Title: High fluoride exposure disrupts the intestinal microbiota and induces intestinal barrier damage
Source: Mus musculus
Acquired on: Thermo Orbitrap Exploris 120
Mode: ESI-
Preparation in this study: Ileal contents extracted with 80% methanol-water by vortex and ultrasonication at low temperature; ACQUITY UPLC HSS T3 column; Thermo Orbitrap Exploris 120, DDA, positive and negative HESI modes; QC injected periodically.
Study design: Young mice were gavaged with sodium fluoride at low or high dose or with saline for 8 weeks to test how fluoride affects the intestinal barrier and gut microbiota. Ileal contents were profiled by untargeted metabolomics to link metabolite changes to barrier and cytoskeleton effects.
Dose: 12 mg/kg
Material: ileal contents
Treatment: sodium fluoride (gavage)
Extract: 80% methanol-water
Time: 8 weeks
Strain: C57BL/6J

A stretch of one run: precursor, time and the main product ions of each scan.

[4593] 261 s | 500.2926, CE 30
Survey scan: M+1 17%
297.1178;0.01,500.2895;1.00

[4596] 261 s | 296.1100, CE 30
55.1422;0.03,74.1559;0.04,76.0992;0.02,93.7122;0.02,96.9599;1.00,119.2908;0.02,296.1102;0.28

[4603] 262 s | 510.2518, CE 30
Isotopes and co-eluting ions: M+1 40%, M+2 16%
56.6956;0.04,296.6161;0.04,297.1185;0.01,510.2500;1.00

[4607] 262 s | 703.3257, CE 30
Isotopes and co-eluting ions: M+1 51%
496.2730;0.01,527.2515;0.01,703.3243;1.00

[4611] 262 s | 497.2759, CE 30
496.2725;0.32,497.0826;0.01,497.2747;1.00,497.4662;0.01

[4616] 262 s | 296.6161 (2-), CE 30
96.9599;0.09,98.9560;0.04,298.1168;1.00,298.6163;0.24,496.2729;0.05,497.2728;0.03,498.2738;0.08

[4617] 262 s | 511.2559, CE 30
56.9194;0.04,80.9646;0.01,283.2640;0.02,297.1172;0.02,429.2061;0.01,511.2533;1.00

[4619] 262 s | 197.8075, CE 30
160.8417;0.24,162.8387;0.68,197.8076;1.00

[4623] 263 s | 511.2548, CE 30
56.9194;0.04,113.0233;0.01,193.0338;0.01,283.2638;0.02,297.1181;0.02,429.2112;0.01,511.2533;1.00

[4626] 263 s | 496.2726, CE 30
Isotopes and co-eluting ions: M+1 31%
496.0808;0.01,496.1198;0.01,496.2719;1.00,496.4631;0.01

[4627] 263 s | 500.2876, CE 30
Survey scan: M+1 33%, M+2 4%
297.1179;0.01,500.2888;1.00

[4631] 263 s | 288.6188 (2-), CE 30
96.9599;0.04,288.6186;1.00,479.2628;0.01,480.2751;0.02

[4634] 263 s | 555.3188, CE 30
96.9601;0.01,297.1181;0.02,514.2822;0.04,515.2856;0.03,516.2867;0.01,555.3192;1.00

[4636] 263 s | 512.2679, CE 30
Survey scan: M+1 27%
56.9196;0.04,512.2663;1.00

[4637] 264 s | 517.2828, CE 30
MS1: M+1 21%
516.2853;0.15,517.0815;0.01,517.1223;0.01,517.2849;1.00,517.4896;0.01

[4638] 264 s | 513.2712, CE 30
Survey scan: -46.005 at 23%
56.9197;0.01,57.0312;0.04,122.9758;0.01,513.2708;1.00

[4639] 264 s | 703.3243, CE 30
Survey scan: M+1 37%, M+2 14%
297.1188;0.01,496.2706;0.01,514.2814;0.01,527.2534;0.01,703.3239;1.00

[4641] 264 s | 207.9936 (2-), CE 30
79.9572;0.99,80.9650;0.06,121.0293;0.12,168.0153;1.00,168.5171;0.17,200.9859;0.16,207.9937;0.63,256.0735;0.10,336.0300;0.54,337.0328;0.09

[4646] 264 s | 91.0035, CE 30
44.9981;1.00

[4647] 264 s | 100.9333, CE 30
57.0344;0.01,59.0136;0.01,73.0293;0.03,100.9333;1.00

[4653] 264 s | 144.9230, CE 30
100.9333;1.00,101.9335;0.02

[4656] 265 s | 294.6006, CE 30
96.9598;1.00

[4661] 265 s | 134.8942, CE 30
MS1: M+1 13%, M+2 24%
134.8673;0.03,134.8942;1.00,134.9213;0.01

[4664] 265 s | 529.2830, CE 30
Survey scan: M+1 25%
96.9598;0.01,297.1180;0.01,529.2830;1.00

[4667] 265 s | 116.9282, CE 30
73.0294;0.02,99.9257;0.01,116.9282;1.00

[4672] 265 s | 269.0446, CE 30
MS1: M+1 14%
268.9684;0.01,269.0444;1.00,269.1218;0.01

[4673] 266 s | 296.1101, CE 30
53.2035;0.02,54.5465;0.02,55.1422;0.04,60.3848;0.02,69.4760;0.03,74.1557;0.03,96.9599;1.00,110.4028;0.02,143.7861;0.02,296.1100;0.36

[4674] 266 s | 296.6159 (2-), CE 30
96.9599;0.09,98.9557;0.03,298.1168;1.00,298.6161;0.24,496.2698;0.04,498.2739;0.08

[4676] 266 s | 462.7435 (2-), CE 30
296.6159;1.00,297.1176;0.26,337.0380;0.05

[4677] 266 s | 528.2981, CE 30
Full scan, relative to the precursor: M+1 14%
96.9598;0.01,297.1183;0.01,528.2979;1.00

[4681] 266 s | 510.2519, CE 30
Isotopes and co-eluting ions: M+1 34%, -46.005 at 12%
297.1175;0.01,510.2495;1.00

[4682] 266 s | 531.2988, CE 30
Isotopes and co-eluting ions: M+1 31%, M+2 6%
59.0342;0.04,200.8586;0.01,297.1176;0.01,531.2960;1.00

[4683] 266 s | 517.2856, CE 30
57.4771;0.03,57.4804;0.01,296.6160;0.02,432.2410;0.01,517.2883;1.00

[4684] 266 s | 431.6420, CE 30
100.9333;0.16,116.9283;0.14,124.0071;0.10,160.8418;0.15,162.8387;0.90,237.0216;0.16,297.1178;1.00,351.1620;0.10,377.1415;0.18,395.1521;0.23

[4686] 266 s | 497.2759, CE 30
496.2722;0.33,497.0814;0.01,497.2749;1.00,497.4668;0.01

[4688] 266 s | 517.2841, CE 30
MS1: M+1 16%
432.2419;0.01,517.2905;1.00

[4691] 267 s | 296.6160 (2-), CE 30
96.9599;0.09,98.9558;0.04,298.1168;1.00,298.6167;0.27,496.2724;0.05,497.2759;0.03,498.2737;0.08

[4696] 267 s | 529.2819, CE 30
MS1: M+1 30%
297.1184;0.01,529.2847;1.00

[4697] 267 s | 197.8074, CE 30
160.8417;0.24,162.8388;0.64,197.8075;1.00

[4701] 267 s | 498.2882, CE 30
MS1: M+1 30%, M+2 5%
497.2763;0.01,498.0937;0.01,498.2872;1.00,498.4777;0.01

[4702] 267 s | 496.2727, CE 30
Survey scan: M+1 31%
496.0820;0.01,496.1196;0.01,496.2719;1.00,496.4641;0.01

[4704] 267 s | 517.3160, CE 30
57.4771;1.00,57.4804;0.78,296.6161;0.72

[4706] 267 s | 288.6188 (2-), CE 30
96.9599;0.03,288.6185;1.00,479.2640;0.02,480.2762;0.02,481.2831;0.01

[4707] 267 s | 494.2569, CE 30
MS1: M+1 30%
54.9184;0.04,262.0047;0.01,297.1184;0.01,384.1605;0.01,494.2562;1.00

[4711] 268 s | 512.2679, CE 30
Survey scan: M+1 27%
56.9196;0.04,122.9755;0.01,124.0070;0.01,512.2665;1.00

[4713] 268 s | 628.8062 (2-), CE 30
175.0242;0.03,295.6083;0.04,296.6161;1.00,297.1177;0.26,297.6156;0.04,487.3414;0.13,488.3449;0.04,514.2830;0.33,515.2866;0.09,663.3745;0.05

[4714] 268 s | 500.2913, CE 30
55.5888;0.03,296.6159;0.03,500.2893;1.00

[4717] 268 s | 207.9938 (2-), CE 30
79.9572;1.00,121.0293;0.12,168.0153;0.92,168.5171;0.16,199.0069;0.05,200.9859;0.16,207.9937;0.54,256.0736;0.10,336.0299;0.48,337.0337;0.09

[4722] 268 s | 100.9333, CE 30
59.0137;0.01,73.0293;0.02,100.9334;1.00

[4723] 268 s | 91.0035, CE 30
44.9981;1.00

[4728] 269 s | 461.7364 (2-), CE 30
296.6160;1.00,297.1176;0.26,297.6167;0.02,337.0376;0.05

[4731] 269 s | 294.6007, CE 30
96.9599;1.00

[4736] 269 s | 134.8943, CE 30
134.8677;0.02,134.8943;1.00,134.9154;0.01,134.9215;0.01

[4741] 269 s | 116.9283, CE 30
73.0293;0.02,99.9257;0.01,116.9282;1.00

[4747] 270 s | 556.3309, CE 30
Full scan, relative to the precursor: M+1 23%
96.9605;0.01,297.1180;0.02,474.2883;0.01,496.2776;0.01,498.2890;0.01,556.3254;1.00

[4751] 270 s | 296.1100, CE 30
50.2980;0.02,55.1423;0.05,65.1996;0.02,72.2672;0.02,74.1556;0.03,96.9599;1.00,99.9835;0.02,113.4278;0.02,227.3115;0.03,296.1094;0.43

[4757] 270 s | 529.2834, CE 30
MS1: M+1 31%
96.9601;0.01,200.8584;0.02,296.1087;0.01,297.1180;0.09,529.2842;1.00

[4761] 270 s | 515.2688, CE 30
514.2830;0.42,515.0820;0.01,515.2853;1.00,515.4887;0.01

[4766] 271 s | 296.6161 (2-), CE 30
96.9598;0.03,296.6160;1.00,496.2722;0.03,497.2745;0.01

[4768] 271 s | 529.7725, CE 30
58.9218;0.03,96.9599;0.05,200.8580;0.02,296.1100;0.02,296.7032;0.02,297.1177;1.00
